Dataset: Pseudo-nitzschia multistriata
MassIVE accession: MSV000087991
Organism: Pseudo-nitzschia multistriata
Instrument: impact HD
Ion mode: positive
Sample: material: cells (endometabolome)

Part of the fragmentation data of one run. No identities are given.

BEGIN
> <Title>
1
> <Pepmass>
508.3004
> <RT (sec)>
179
"m/z","Relative intensity"
"86.0598","38"
"91.0164","32"
"104.0717","186"
"105.0378","31"
"123.0489","33"
"124.9708","49"
"146.9539","119"
"175.0862","32"
"184.0499","999"
"185.0519","86"
"225.0893","36"
"258.0954","33"
"277.1360","40"
"327.1833","44"
"451.1803","54"
"505.3373","90"
"506.3408","48"
"508.3075","87"
END

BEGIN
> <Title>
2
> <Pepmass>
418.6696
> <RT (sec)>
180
"m/z","Relative intensity"
"88.0034","81"
"96.0323","67"
"112.9867","48"
"127.0018","737"
"128.0083","343"
"128.9959","63"
"129.0171","60"
"139.0029","999"
"140.0099","161"
"140.9966","48"
"141.0177","74"
"153.0203","63"
"171.0935","43"
"184.0026","70"
"184.0466","164"
"373.1356","60"
"388.6606","91"
"389.1496","52"
END

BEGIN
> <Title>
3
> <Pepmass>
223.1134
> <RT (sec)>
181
"m/z","Relative intensity"
"118.9654","129"
"137.0009","155"
"169.0081","491"
"170.9886","112"
"175.9567","120"
"190.9781","349"
"191.9828","125"
"192.9799","205"
"196.9534","187"
"207.0099","503"
"208.9902","999"
"209.9868","132"
"210.9717","184"
END

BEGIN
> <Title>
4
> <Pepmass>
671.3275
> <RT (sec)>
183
"m/z","Relative intensity"
"109.0689","22"
"138.0353","17"
"184.0495","183"
"231.1234","17"
"283.1460","25"
"329.1433","19"
"335.1655","24"
"357.1944","18"
"358.1877","19"
"389.2196","17"
"509.2699","153"
"510.2763","30"
"611.1347","29"
"644.2490","18"
"671.3267","999"
END

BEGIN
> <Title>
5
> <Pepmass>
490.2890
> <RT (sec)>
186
"m/z","Relative intensity"
"81.0326","32"
"86.0586","76"
"91.0177","21"
"95.0495","32"
"104.0725","239"
"121.0693","34"
"123.0859","24"
"124.9690","97"
"133.0716","19"
"135.0884","29"
"149.1040","33"
"184.0495","999"
"185.0535","49"
"217.1768","62"
"235.1887","103"
"309.2287","34"
"472.2760","27"
"490.2891","50"
END

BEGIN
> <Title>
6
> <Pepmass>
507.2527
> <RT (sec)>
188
"m/z","Relative intensity"
"124.9667","71"
"127.0015","68"
"139.0831","47"
"184.0499","666"
"185.0592","81"
"199.1246","48"
"213.1403","45"
"235.1874","78"
"255.1087","41"
"279.1812","41"
"505.3252","51"
"507.2509","999"
END

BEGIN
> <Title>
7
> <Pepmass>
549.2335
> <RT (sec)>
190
"m/z","Relative intensity"
"105.0356","77"
"121.0690","222"
"131.0545","170"
"133.0699","353"
"135.0881","182"
"145.0732","233"
"147.0887","434"
"171.0921","182"
"185.1086","80"
"190.9780","170"
"203.1568","125"
"213.1428","764"
"214.1474","92"
"231.1552","999"
"232.1598","155"
"305.1960","121"
"323.2079","357"
"324.2139","102"
END

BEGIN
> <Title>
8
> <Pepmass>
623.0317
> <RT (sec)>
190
"m/z","Relative intensity"
"184.0482","55"
"289.9285","75"
"291.9240","60"
"331.9428","118"
"351.9479","86"
"353.9468","48"
"393.9626","188"
"413.9696","113"
"415.9646","155"
"455.9801","139"
"457.9786","63"
"475.9890","210"
"477.9838","367"
"478.9802","50"
"540.0032","814"
"541.0057","104"
"558.0148","341"
"623.0311","999"
END

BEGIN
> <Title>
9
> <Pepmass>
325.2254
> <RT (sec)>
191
"m/z","Relative intensity"
"79.0154","282"
"81.0322","449"
"91.0176","412"
"93.0341","675"
"95.0499","332"
"107.0515","512"
"119.0538","305"
"121.0694","623"
"131.0550","721"
"133.0703","464"
"135.0875","999"
"145.0727","535"
"147.0881","340"
"149.1047","836"
"159.0908","648"
"173.1087","411"
"215.1596","804"
"233.1705","366"
END

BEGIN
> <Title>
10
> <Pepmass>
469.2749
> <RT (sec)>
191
"m/z","Relative intensity"
"93.0355","95"
"96.9933","130"
"104.0726","148"
"107.0534","74"
"119.0536","54"
"121.0707","88"
"124.9680","86"
"127.0078","112"
"131.0542","84"
"133.0712","84"
"135.0878","115"
"145.0719","89"
"147.0899","58"
"159.0902","67"
"184.0499","999"
"215.1573","86"
"307.2142","140"
"450.2863","62"
END

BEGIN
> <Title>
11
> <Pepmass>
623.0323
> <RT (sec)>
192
"m/z","Relative intensity"
"184.0502","56"
"289.9300","66"
"290.9120","61"
"331.9423","151"
"351.9486","75"
"353.9457","50"
"393.9625","183"
"413.9691","114"
"415.9639","111"
"455.9822","191"
"457.9756","93"
"475.9883","174"
"477.9835","294"
"478.9888","58"
"540.0023","868"
"541.0036","102"
"558.0148","312"
"623.0309","999"
END

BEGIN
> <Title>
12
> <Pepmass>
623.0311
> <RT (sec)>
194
"m/z","Relative intensity"
"184.0495","152"
"287.9315","57"
"289.9285","51"
"329.9453","52"
"331.9420","147"
"351.9503","80"
"373.9532","50"
"393.9623","180"
"413.9693","124"
"415.9665","134"
"455.9797","195"
"475.9891","222"
"477.9843","302"
"540.0029","811"
"541.0055","112"
"558.0134","310"
"621.2332","70"
"623.0316","999"
END

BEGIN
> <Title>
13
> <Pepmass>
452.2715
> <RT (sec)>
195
"m/z","Relative intensity"
"69.0292","27"
"81.0318","20"
"83.0499","19"
"95.0490","43"
"98.9485","21"
"109.0673","19"
"121.0711","38"
"135.0872","34"
"154.9835","39"
"172.9954","24"
"184.0517","21"
"216.0398","23"
"237.2013","47"
"280.2492","155"
"281.2500","31"
"311.2455","999"
"312.2482","206"
"313.2491","20"
END

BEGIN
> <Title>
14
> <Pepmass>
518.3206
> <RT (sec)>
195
"m/z","Relative intensity"
"86.0593","53"
"98.9490","14"
"104.0732","258"
"124.9691","107"
"146.9539","133"
"184.0496","999"
"185.0518","55"
"186.0560","16"
"258.0947","18"
"311.2463","80"
"312.2543","26"
"335.2393","14"
"457.2268","459"
"458.2306","140"
"459.2356","15"
"500.3128","36"
"516.3043","60"
"518.3220","96"
END

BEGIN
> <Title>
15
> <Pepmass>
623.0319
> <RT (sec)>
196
"m/z","Relative intensity"
"184.0492","248"
"269.9214","51"
"287.9344","53"
"289.9273","57"
"291.9258","79"
"331.9429","89"
"351.9508","106"
"393.9625","177"
"413.9709","126"
"415.9660","152"
"455.9822","201"
"475.9872","191"
"477.9843","364"
"478.9864","69"
"540.0037","953"
"541.0038","115"
"558.0134","304"
"623.0321","999"
END

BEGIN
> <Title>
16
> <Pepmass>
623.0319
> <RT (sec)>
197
"m/z","Relative intensity"
"184.0503","203"
"289.9293","87"
"331.9413","142"
"333.9349","63"
"351.9476","96"
"393.9624","217"
"413.9683","171"
"415.9633","115"
"455.9806","205"
"475.9898","275"
"477.9841","427"
"478.9849","70"
"540.0037","929"
"541.0055","128"
"558.0167","328"
"559.0143","73"
"621.2361","97"
"623.0325","999"
END

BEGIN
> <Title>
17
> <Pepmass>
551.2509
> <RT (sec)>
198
"m/z","Relative intensity"
"109.0673","93"
"121.0696","148"
"133.0710","122"
"135.0873","398"
"145.0726","160"
"147.0897","132"
"149.1043","256"
"159.0908","106"
"173.1056","98"
"184.0471","216"
"190.9802","116"
"205.1721","135"
"215.1586","739"
"216.1620","151"
"233.1707","999"
"234.1737","193"
"307.2140","85"
"325.2233","140"
END

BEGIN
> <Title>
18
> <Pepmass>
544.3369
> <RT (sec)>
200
"m/z","Relative intensity"
"86.0591","71"
"104.0727","257"
"105.0757","31"
"119.0517","19"
"124.9699","105"
"146.9511","31"
"180.9994","23"
"184.0495","999"
"185.0548","62"
"258.0913","38"
"280.9518","16"
"337.2642","53"
"338.2672","26"
"483.2437","114"
"484.2451","63"
"526.3295","46"
"542.3231","23"
"544.3378","104"
END

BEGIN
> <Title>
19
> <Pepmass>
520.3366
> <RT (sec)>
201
"m/z","Relative intensity"
"86.0583","78"
"87.0649","13"
"98.9466","12"
"104.0731","257"
"105.0780","15"
"109.0684","18"
"124.9689","65"
"184.0499","999"
"185.0099","15"
"185.0519","62"
"186.0506","11"
"258.0921","14"
"337.2606","15"
"502.3273","50"
"503.3235","22"
"520.3394","114"
END

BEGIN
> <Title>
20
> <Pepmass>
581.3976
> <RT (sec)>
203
"m/z","Relative intensity"
"119.0539","457"
"121.0687","341"
"143.0564","340"
"145.0745","332"
"157.0743","999"
"165.0653","726"
"171.0907","473"
"173.1074","330"
"183.0932","384"
"184.0509","333"
"197.1102","380"
"207.0950","339"
"207.1148","342"
"209.1109","504"
"221.1332","452"
"263.1620","383"
"489.3308","889"
"581.3994","518"
END

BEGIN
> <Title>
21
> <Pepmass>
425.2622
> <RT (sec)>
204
"m/z","Relative intensity"
"105.0359","182"
"109.0678","999"
"110.0704","96"
"119.0537","243"
"131.0557","84"
"135.0513","265"
"137.0666","97"
"143.0570","117"
"145.0728","231"
"147.0522","107"
"157.0744","127"
"159.0539","310"
"173.0705","136"
"179.0609","95"
"211.0899","89"
"222.0845","106"
"227.1248","136"
"255.1210","100"
END

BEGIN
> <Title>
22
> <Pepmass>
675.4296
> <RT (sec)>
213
"m/z","Relative intensity"
"184.0496","999"
"253.1153","59"
"404.1904","127"
"432.1836","56"
"492.2089","127"
"493.2094","56"
"549.2115","117"
"550.2134","53"
"553.2446","64"
"554.2462","72"
"581.2395","186"
"582.2421","94"
"613.2661","235"
"614.2694","96"
"623.2521","58"
"641.2614","503"
"642.2656","255"
"673.2883","92"
END

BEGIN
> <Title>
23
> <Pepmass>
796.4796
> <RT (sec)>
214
"m/z","Relative intensity"
"124.9683","45"
"137.0289","93"
"184.0498","999"
"185.0548","58"
"201.1457","31"
"231.1556","25"
"232.1568","23"
"249.1695","73"
"277.1650","210"
"278.1682","65"
"295.1805","47"
"320.2089","34"
"351.2052","90"
"635.4308","201"
"636.4339","75"
"653.4379","85"
"654.4410","23"
"796.4781","41"
END

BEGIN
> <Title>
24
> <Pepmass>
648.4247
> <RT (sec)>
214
"m/z","Relative intensity"
"86.0620","38"
"149.1054","37"
"184.0497","999"
"185.0534","161"
"221.0544","28"
"339.1832","27"
"455.2055","29"
"494.3189","26"
"543.2470","29"
"645.4153","30"
END

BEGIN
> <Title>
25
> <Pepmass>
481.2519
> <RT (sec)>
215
"m/z","Relative intensity"
"81.0321","62"
"93.0352","56"
"95.0517","61"
"109.0664","90"
"116.9619","58"
"121.0708","76"
"123.0831","46"
"133.0686","82"
"135.0881","75"
"149.1042","59"
"154.9834","257"
"172.9961","59"
"184.0508","61"
"233.1320","56"
"235.1832","84"
"309.2304","999"
"310.2320","145"
END

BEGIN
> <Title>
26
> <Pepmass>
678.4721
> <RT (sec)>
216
"m/z","Relative intensity"
"109.0679","102"
"121.0706","40"
"124.9684","21"
"133.0705","29"
"136.0540","26"
"149.0683","75"
"157.0735","22"
"161.0717","36"
"171.0926","44"
"173.1070","27"
"179.0845","36"
"184.0497","999"
"185.0558","50"
"201.1052","24"
"215.1208","21"
"535.4670","34"
"541.3873","101"
"676.4203","23"
END

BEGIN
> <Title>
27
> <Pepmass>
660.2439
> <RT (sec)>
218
"m/z","Relative intensity"
"119.0518","74"
"149.0690","165"
"173.1094","56"
"184.0505","288"
"197.1126","70"
"221.1299","66"
"525.2095","456"
"526.2151","165"
"527.2084","198"
"555.2233","89"
"557.2374","999"
"558.2393","423"
"559.2377","220"
"560.2416","60"
"601.2321","268"
"602.2365","110"
"603.2271","82"
"660.2421","90"
END

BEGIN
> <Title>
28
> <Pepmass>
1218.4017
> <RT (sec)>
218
"m/z","Relative intensity"
"184.0487","224"
"532.1744","352"
"533.1749","269"
"535.1749","114"
"549.1749","999"
"550.1754","656"
"551.1744","433"
"552.1813","116"
"565.2044","167"
"567.1822","113"
"591.1860","450"
"592.1914","249"
"593.1994","169"
"609.1949","474"
"610.2058","419"
"611.1981","120"
"627.2001","108"
"628.2061","174"
END

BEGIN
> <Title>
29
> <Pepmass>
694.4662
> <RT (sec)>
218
"m/z","Relative intensity"
"95.0494","91"
"96.0543","49"
"109.0669","60"
"123.0838","73"
"135.0871","76"
"184.0491","999"
"193.1694","58"
"209.1088","54"
"211.1862","69"
"221.1345","41"
"237.2047","193"
"285.2306","84"
"311.2434","182"
"521.4528","915"
"522.4617","378"
"523.4553","132"
"550.4880","64"
"637.3926","80"
END

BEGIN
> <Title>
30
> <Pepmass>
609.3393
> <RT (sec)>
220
"m/z","Relative intensity"
"184.0498","46"
"216.0562","15"
"309.2103","15"
"549.2366","15"
"550.1748","15"
"550.2559","19"
"551.1780","15"
"591.2623","14"
"606.4191","25"
"607.3224","37"
"609.3385","999"
END

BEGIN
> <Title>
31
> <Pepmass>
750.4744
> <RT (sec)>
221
"m/z","Relative intensity"
"86.0586","29"
"124.9672","19"
"146.9529","105"
"184.0494","999"
"185.0508","40"
"359.2543","19"
"521.4490","22"
"543.2346","17"
"544.2388","15"
"547.4753","25"
"569.4566","49"
"570.4565","15"
"587.2290","288"
"588.2282","155"
"589.2357","33"
"693.4501","32"
"694.4485","23"
"750.4789","27"
END

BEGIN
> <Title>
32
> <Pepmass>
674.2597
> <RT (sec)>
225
"m/z","Relative intensity"
"184.0508","130"
"469.1805","26"
"513.1724","143"
"514.1764","48"
"557.2361","82"
"558.2404","35"
"588.2504","38"
"595.2525","24"
"600.2249","63"
"601.2217","29"
"602.2244","24"
"615.2446","999"
"616.2484","555"
"617.2469","254"
"618.2485","74"
"629.2631","34"
"671.3002","44"
"672.3137","37"
END

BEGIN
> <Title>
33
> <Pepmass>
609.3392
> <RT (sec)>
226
"m/z","Relative intensity"
"171.0923","27"
"179.0465","24"
"184.0496","56"
"197.0558","33"
"199.1276","28"
"205.0625","25"
"249.1370","25"
"309.2245","25"
"421.2214","25"
"475.2078","25"
"504.2065","24"
"531.2477","24"
"547.2750","41"
"565.2322","34"
"592.2666","30"
"607.2397","33"
"607.3002","87"
"609.3386","999"
END

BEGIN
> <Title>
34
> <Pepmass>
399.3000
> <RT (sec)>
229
"m/z","Relative intensity"
"148.9983","65"
"184.0505","186"
"197.0585","36"
"240.0846","49"
"399.3009","999"
END

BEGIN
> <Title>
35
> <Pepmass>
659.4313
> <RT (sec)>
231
"m/z","Relative intensity"
"109.0684","999"
"133.0713","249"
"137.0662","245"
"145.0715","257"
"147.0519","287"
"149.0687","367"
"157.0725","377"
"159.0902","314"
"161.0710","295"
"171.0929","283"
"183.0927","275"
"185.1086","302"
"195.0950","238"
"199.1255","290"
"211.0905","247"
"211.1285","222"
"213.1068","327"
"237.1448","250"
END

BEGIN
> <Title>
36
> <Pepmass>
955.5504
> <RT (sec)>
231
"m/z","Relative intensity"
"555.1854","473"
"556.1895","261"
"557.1870","115"
"572.1888","462"
"573.1929","405"
"574.1966","187"
"575.1947","73"
"627.2109","762"
"628.2110","379"
"629.2104","168"
"630.2148","59"
"645.2200","999"
"646.2226","562"
"647.2216","243"
"677.2468","543"
"678.2483","221"
"679.2461","130"
"955.5526","182"
END

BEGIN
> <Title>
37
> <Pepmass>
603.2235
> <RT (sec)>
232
"m/z","Relative intensity"
"482.2091","88"
"483.2090","146"
"484.1880","118"
"488.2130","106"
"497.1892","156"
"498.2001","897"
"499.2073","883"
"500.2137","368"
"501.2183","92"
"516.2126","119"
"526.1951","166"
"527.2052","999"
"528.2086","438"
"529.2001","98"
"543.2009","178"
"544.2062","185"
"545.2105","77"
"603.2244","838"
END

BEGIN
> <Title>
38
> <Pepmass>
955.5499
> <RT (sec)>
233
"m/z","Relative intensity"
"555.1863","336"
"556.1850","253"
"557.1881","87"
"572.1907","462"
"573.1928","358"
"574.1909","162"
"590.2014","69"
"627.2108","713"
"628.2110","353"
"629.2083","209"
"645.2197","999"
"646.2234","506"
"647.2197","320"
"677.2482","390"
"678.2514","345"
"679.2493","140"
"680.2482","71"
"955.5605","127"
END

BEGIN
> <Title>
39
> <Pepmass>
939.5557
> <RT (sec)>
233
"m/z","Relative intensity"
"556.1931","514"
"557.1967","282"
"558.1960","116"
"559.1956","37"
"569.1993","20"
"574.2046","79"
"575.2108","29"
"587.2150","43"
"588.2132","19"
"597.2156","23"
"629.2238","999"
"630.2279","525"
"631.2263","271"
"632.2289","78"
"647.2340","33"
"661.2542","68"
"662.2518","47"
"939.5537","58"
END

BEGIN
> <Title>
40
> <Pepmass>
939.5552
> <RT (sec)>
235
"m/z","Relative intensity"
"556.1925","510"
"557.1960","245"
"558.1961","129"
"559.1983","26"
"574.2051","68"
"575.2065","29"
"576.2078","20"
"587.2140","52"
"588.2123","27"
"597.2111","22"
"629.2246","999"
"630.2278","494"
"631.2247","244"
"632.2283","56"
"647.2354","27"
"661.2512","87"
"662.2566","64"
"939.5588","42"
END

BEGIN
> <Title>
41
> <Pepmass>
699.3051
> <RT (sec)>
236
"m/z","Relative intensity"
"515.2048","116"
"516.2105","154"
"550.2534","159"
"575.2331","216"
"576.2327","109"
"580.2677","109"
"581.2709","196"
"607.2534","178"
"609.2670","310"
"610.2664","106"
"611.2855","111"
"635.2512","999"
"636.2554","297"
"637.2602","121"
"641.2985","111"
"667.2727","118"
"669.2932","406"
"670.3017","126"
END

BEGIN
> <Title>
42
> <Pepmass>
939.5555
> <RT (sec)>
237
"m/z","Relative intensity"
"556.1934","573"
"557.1943","304"
"558.1950","117"
"574.2045","102"
"575.2073","53"
"587.2088","43"
"593.2783","80"
"594.2813","24"
"629.2250","999"
"630.2272","465"
"631.2265","264"
"632.2305","66"
"645.2186","26"
"647.2329","29"
"661.2501","134"
"662.2567","57"
"663.2542","24"
"939.5569","59"
END

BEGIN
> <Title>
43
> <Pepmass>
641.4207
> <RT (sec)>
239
"m/z","Relative intensity"
"420.2246","198"
"465.2230","148"
"477.2229","318"
"478.2307","126"
"480.2514","158"
"523.2295","198"
"536.2364","234"
"551.2321","115"
"552.2696","116"
"565.2415","999"
"566.2436","471"
"567.2495","124"
"579.2465","117"
"580.2634","225"
"583.2558","221"
"607.2555","188"
"622.2795","170"
"639.2813","869"
END

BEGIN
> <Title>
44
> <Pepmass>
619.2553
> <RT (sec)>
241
"m/z","Relative intensity"
"331.9420","101"
"393.9648","250"
"413.9716","116"
"415.9691","123"
"455.9812","173"
"475.9901","250"
"477.9819","288"
"501.2211","150"
"531.2029","216"
"540.0051","999"
"540.2352","112"
"541.0062","145"
"558.0135","320"
"559.2296","154"
"587.2303","265"
"587.3860","175"
"588.2255","136"
"619.2556","958"
END

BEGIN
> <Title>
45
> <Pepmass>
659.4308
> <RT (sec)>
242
"m/z","Relative intensity"
"494.2617","209"
"510.2587","273"
"511.2643","297"
"521.2516","198"
"522.2570","184"
"537.2471","699"
"538.2523","532"
"539.2582","181"
"553.2772","292"
"581.2735","476"
"582.2778","240"
"597.2709","759"
"598.2760","537"
"599.2783","166"
"613.3015","999"
"614.3055","498"
"625.2650","729"
"626.2689","331"
END

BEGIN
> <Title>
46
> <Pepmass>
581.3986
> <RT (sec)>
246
"m/z","Relative intensity"
"119.0535","556"
"121.0700","472"
"145.0732","596"
"151.0479","418"
"157.0744","896"
"165.0650","999"
"169.0759","414"
"171.0916","685"
"173.1082","548"
"183.0925","684"
"197.1109","487"
"207.0960","469"
"207.1163","490"
"209.1109","493"
"221.1332","892"
"235.1292","472"
"489.3336","967"
"581.3978","635"
END

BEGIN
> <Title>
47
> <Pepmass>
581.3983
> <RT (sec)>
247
"m/z","Relative intensity"
"119.0549","559"
"145.0730","508"
"151.0497","589"
"157.0750","999"
"159.0887","474"
"165.0649","988"
"169.0766","440"
"171.0920","882"
"173.1071","554"
"183.0944","531"
"195.0930","488"
"197.1115","560"
"209.1112","549"
"221.1318","817"
"223.1285","500"
"247.1298","434"
"489.3341","830"
"581.4029","743"
END

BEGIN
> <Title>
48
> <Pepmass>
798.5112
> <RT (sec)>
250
"m/z","Relative intensity"
"86.0589","31"
"124.9688","30"
"135.0872","15"
"146.9536","172"
"164.9664","13"
"184.0495","999"
"185.0539","58"
"435.1849","16"
"591.4401","43"
"592.4416","19"
"613.4216","368"
"614.4251","153"
"615.4278","38"
"616.4327","13"
"737.4168","119"
"738.4218","56"
"796.4929","128"
"798.5106","48"
END

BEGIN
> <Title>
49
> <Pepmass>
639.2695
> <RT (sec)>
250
"m/z","Relative intensity"
"438.2298","65"
"465.2234","75"
"466.2326","81"
"479.2400","204"
"480.2409","134"
"547.2315","63"
"551.2656","325"
"552.2710","159"
"553.2766","88"
"565.2773","70"
"566.2867","999"
"567.2889","330"
"568.2902","76"
"579.2961","574"
"580.2972","261"
"581.2820","72"
"607.2832","110"
"621.2661","149"
END

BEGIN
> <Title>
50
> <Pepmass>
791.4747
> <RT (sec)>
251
"m/z","Relative intensity"
"86.0579","8"
"105.0375","7"
"121.0716","7"
"133.0706","10"
"146.9536","12"
"184.0499","288"
"305.1972","15"
"306.2025","13"
"359.2461","8"
"467.2548","12"
"489.2422","237"
"490.2443","65"
"491.2424","14"
"543.2894","87"
"544.2928","28"
"613.4213","44"
"737.4172","16"
"791.4733","999"
END

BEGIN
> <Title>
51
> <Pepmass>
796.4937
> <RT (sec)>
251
"m/z","Relative intensity"
"86.0592","23"
"124.9689","18"
"146.9544","89"
"184.0497","999"
"185.0526","48"
"490.2451","20"
"491.2479","14"
"591.4437","21"
"613.4216","143"
"614.4280","54"
"737.4177","62"
"738.4208","21"
"792.4743","43"
"793.4835","110"
"793.5630","14"
"794.4808","30"
"794.5621","12"
"796.4959","59"
END

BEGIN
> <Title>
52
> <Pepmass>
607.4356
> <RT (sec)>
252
"m/z","Relative intensity"
"447.2117","43"
"459.2121","35"
"460.2193","107"
"461.2267","120"
"462.2314","42"
"473.2290","29"
"487.2458","29"
"492.2485","28"
"505.2198","57"
"519.2357","37"
"520.2410","24"
"547.2682","999"
"548.2714","383"
"549.2743","81"
"575.2636","63"
"576.2672","28"
"578.2514","39"
"579.2935","50"
END

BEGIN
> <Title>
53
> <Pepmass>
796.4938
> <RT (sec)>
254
"m/z","Relative intensity"
"86.0583","69"
"146.9532","662"
"164.9683","93"
"184.0489","632"
"307.2138","93"
"435.1872","96"
"591.4492","124"
"593.4470","40"
"607.2991","75"
"613.4221","999"
"614.4261","415"
"615.4366","81"
"737.4243","393"
"738.4218","171"
"739.4214","68"
"793.4789","72"
"794.4846","60"
"796.4899","276"
END

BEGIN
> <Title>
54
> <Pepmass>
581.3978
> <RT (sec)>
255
"m/z","Relative intensity"
"119.0541","461"
"133.0723","540"
"143.0567","496"
"145.0719","501"
"151.0471","495"
"157.0746","598"
"159.0890","428"
"165.0650","935"
"173.1086","564"
"183.0925","493"
"195.0937","451"
"207.0967","467"
"209.1112","745"
"221.1340","438"
"235.1307","470"
"263.1613","447"
"489.3314","999"
"581.3954","743"
END

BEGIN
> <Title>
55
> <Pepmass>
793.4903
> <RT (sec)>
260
"m/z","Relative intensity"
"72.9895","6"
"127.0083","13"
"135.0849","9"
"147.0893","7"
"184.0499","83"
"185.0191","12"
"185.0529","9"
"307.2156","19"
"308.2176","11"
"359.2487","8"
"469.2744","17"
"491.2569","241"
"492.2603","73"
"493.2627","15"
"543.2900","93"
"544.2964","29"
"631.4329","7"
"793.4906","999"
END

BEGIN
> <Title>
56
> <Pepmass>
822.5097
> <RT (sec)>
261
"m/z","Relative intensity"
"124.9689","41"
"135.0871","21"
"146.9539","159"
"164.9669","29"
"184.0498","999"
"185.0537","35"
"197.1015","19"
"333.2269","23"
"617.4532","74"
"639.4362","401"
"640.4397","200"
"641.4410","31"
"642.4518","20"
"763.4355","198"
"764.4417","33"
"802.5468","25"
"820.5470","21"
"822.5057","87"
END

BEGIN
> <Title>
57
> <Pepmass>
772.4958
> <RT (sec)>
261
"m/z","Relative intensity"
"86.0595","57"
"107.0513","30"
"119.0551","27"
"135.0875","50"
"146.9541","141"
"184.0494","999"
"185.0526","54"
"201.1427","35"
"285.2042","37"
"307.2123","202"
"308.2166","44"
"567.4406","55"
"589.4216","255"
"590.4263","89"
"591.4297","26"
"713.4147","101"
"714.4210","35"
"772.4945","114"
END

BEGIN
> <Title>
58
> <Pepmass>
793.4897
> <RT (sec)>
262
"m/z","Relative intensity"
"145.0202","10"
"146.9551","15"
"184.0489","118"
"243.0647","10"
"307.2093","20"
"467.2545","10"
"489.2379","93"
"490.2444","30"
"491.2563","231"
"492.2598","39"
"493.2661","17"
"543.2879","100"
"544.2867","21"
"545.2994","28"
"615.4296","12"
"631.4594","9"
"791.4790","11"
"793.4887","999"
END

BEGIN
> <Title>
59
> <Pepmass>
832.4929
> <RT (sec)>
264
"m/z","Relative intensity"
"120.9345","202"
"163.9822","458"
"184.0490","187"
"185.0527","50"
"186.0545","40"
"385.2645","56"
"461.2019","51"
"487.2148","64"
"669.4872","180"
"670.4913","85"
"691.4708","999"
"692.4742","468"
"693.4781","132"
"709.4824","40"
"789.4500","278"
"790.4534","170"
"791.4570","42"
"832.4922","285"
END

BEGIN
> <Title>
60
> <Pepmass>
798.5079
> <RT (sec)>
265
"m/z","Relative intensity"
"86.0589","111"
"124.9703","25"
"146.9537","721"
"147.9589","28"
"164.9654","89"
"184.0494","767"
"185.0514","45"
"309.2271","82"
"437.1984","89"
"593.4543","203"
"594.4581","92"
"615.4378","999"
"616.4418","362"
"617.4424","91"
"739.4347","405"
"740.4366","198"
"741.4390","37"
"798.5071","426"
END

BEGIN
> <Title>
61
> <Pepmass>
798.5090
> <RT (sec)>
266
"m/z","Relative intensity"
"86.0587","55"
"131.0554","22"
"146.9532","660"
"164.9659","44"
"184.0497","475"
"185.0501","25"
"309.2295","88"
"437.1987","43"
"593.4586","153"
"594.4580","75"
"595.4620","28"
"615.4378","999"
"616.4407","409"
"617.4455","88"
"739.4352","397"
"740.4375","178"
"741.4402","48"
"798.5100","377"
END

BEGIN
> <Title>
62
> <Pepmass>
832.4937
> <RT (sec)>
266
"m/z","Relative intensity"
"120.9341","255"
"143.0545","46"
"146.9528","43"
"159.0954","39"
"163.9825","476"
"184.0497","585"
"185.0520","67"
"385.2628","125"
"461.2007","65"
"487.2218","51"
"669.4924","168"
"670.4988","84"
"691.4720","999"
"692.4760","654"
"693.4785","171"
"789.4520","341"
"790.4595","129"
"832.4985","279"
END

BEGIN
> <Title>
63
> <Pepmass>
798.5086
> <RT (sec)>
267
"m/z","Relative intensity"
"86.0591","72"
"131.0529","25"
"133.0738","24"
"146.9538","601"
"164.9662","44"
"184.0496","285"
"309.2305","43"
"437.2021","46"
"496.2758","24"
"593.4525","172"
"594.4543","61"
"615.4376","999"
"616.4432","381"
"617.4437","94"
"739.4326","408"
"740.4382","140"
"741.4382","35"
"798.5074","424"
END

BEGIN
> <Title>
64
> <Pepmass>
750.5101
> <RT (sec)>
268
"m/z","Relative intensity"
"86.0599","18"
"124.9683","42"
"146.9538","196"
"184.0499","999"
"185.0528","53"
"307.2134","25"
"312.2484","18"
"543.4376","52"
"544.4525","20"
"545.4550","20"
"565.4200","125"
"566.4296","58"
"567.4322","17"
"569.4549","24"
"689.4185","89"
"690.4207","22"
"748.4900","71"
"750.5040","44"
END

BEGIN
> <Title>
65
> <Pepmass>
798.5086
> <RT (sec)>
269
"m/z","Relative intensity"
"86.0590","134"
"146.9538","706"
"164.9657","50"
"184.0502","723"
"309.2299","75"
"493.2745","184"
"494.2766","75"
"543.2896","62"
"593.4557","175"
"615.4382","999"
"616.4410","441"
"617.4446","86"
"739.4327","362"
"740.4366","174"
"741.4453","55"
"795.5059","800"
"796.5098","561"
"798.5114","439"
END

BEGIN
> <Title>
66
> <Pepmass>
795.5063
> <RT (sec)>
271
"m/z","Relative intensity"
"86.0586","52"
"146.9529","321"
"181.0987","175"
"184.0501","212"
"185.0945","48"
"199.1115","138"
"383.2361","61"
"491.2575","71"
"493.2764","157"
"494.2749","59"
"543.2925","94"
"593.4570","118"
"615.4378","439"
"616.4463","157"
"739.4297","180"
"740.4334","54"
"793.5630","48"
"795.5058","999"
END

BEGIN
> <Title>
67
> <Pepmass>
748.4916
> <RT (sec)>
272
"m/z","Relative intensity"
"86.0586","99"
"135.0875","39"
"146.9539","940"
"164.9678","65"
"184.0493","688"
"185.0528","35"
"435.1826","40"
"543.4368","336"
"544.4442","120"
"565.4207","999"
"566.4238","361"
"567.4261","45"
"689.4177","558"
"690.4208","211"
"691.4250","58"
"745.4924","40"
"746.4866","39"
"748.4907","540"
END

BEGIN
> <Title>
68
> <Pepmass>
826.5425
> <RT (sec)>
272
"m/z","Relative intensity"
"86.0600","55"
"117.0386","14"
"146.9536","262"
"164.9665","25"
"184.0501","999"
"185.0557","64"
"335.2447","23"
"463.2117","15"
"619.4699","49"
"620.4771","56"
"641.4557","339"
"642.4591","163"
"643.4579","41"
"765.4470","174"
"766.4514","88"
"767.4587","26"
"824.5229","141"
"826.5328","51"
END

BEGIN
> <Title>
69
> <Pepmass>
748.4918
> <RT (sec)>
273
"m/z","Relative intensity"
"86.0590","74"
"135.0858","53"
"146.9537","803"
"164.9661","61"
"184.0506","377"
"311.2451","55"
"435.1861","65"
"543.4391","316"
"544.4446","132"
"565.4213","999"
"566.4249","369"
"567.4274","72"
"689.4174","481"
"690.4188","246"
"691.4261","57"
"745.4893","257"
"746.4916","150"
"748.4918","480"
END

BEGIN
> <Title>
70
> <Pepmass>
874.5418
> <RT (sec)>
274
"m/z","Relative intensity"
"86.0593","79"
"146.9533","424"
"147.9572","23"
"164.9662","34"
"201.1395","19"
"385.2619","24"
"386.2661","17"
"513.2349","59"
"669.4900","93"
"670.4890","55"
"671.4984","16"
"691.4723","999"
"692.4745","506"
"693.4821","115"
"815.4650","392"
"816.4669","228"
"817.4752","66"
"874.5388","332"
END

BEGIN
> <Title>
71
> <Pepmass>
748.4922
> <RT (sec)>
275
"m/z","Relative intensity"
"86.0592","75"
"146.9536","985"
"184.0494","851"
"185.0540","74"
"491.2554","237"
"492.2635","72"
"495.2853","150"
"543.4374","346"
"544.4413","156"
"565.4216","999"
"566.4256","506"
"567.4288","93"
"689.4193","599"
"690.4206","227"
"691.4277","70"
"745.4921","880"
"746.4935","676"
"748.4915","573"
END

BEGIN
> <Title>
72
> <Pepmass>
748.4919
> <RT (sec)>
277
"m/z","Relative intensity"
"86.0584","60"
"109.0685","28"
"146.9540","495"
"164.9672","28"
"184.0498","999"
"185.0546","47"
"311.2460","24"
"435.1819","24"
"476.3069","25"
"543.4363","155"
"544.4429","81"
"565.4213","541"
"566.4268","195"
"567.4283","46"
"689.4156","207"
"690.4166","103"
"691.4320","26"
"748.4917","206"
END

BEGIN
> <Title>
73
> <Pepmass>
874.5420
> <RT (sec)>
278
"m/z","Relative intensity"
"86.0584","122"
"146.9531","354"
"184.0532","49"
"325.1540","29"
"385.2648","30"
"386.2655","52"
"487.2164","47"
"593.2890","26"
"594.2728","46"
"669.4860","101"
"670.4897","45"
"691.4725","999"
"692.4740","350"
"693.4811","84"
"815.4669","344"
"816.4708","236"
"817.4616","40"
"874.5422","332"
END

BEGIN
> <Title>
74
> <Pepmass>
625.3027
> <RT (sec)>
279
"m/z","Relative intensity"
"289.9323","29"
"393.9580","26"
"455.9834","43"
"463.2035","30"
"475.9866","65"
"477.9857","50"
"491.2067","81"
"540.0056","170"
"541.0057","47"
"551.2652","236"
"552.2632","90"
"558.0102","89"
"578.2515","69"
"579.2577","33"
"622.0292","999"
"622.4092","48"
"623.0320","360"
"625.3048","227"
END
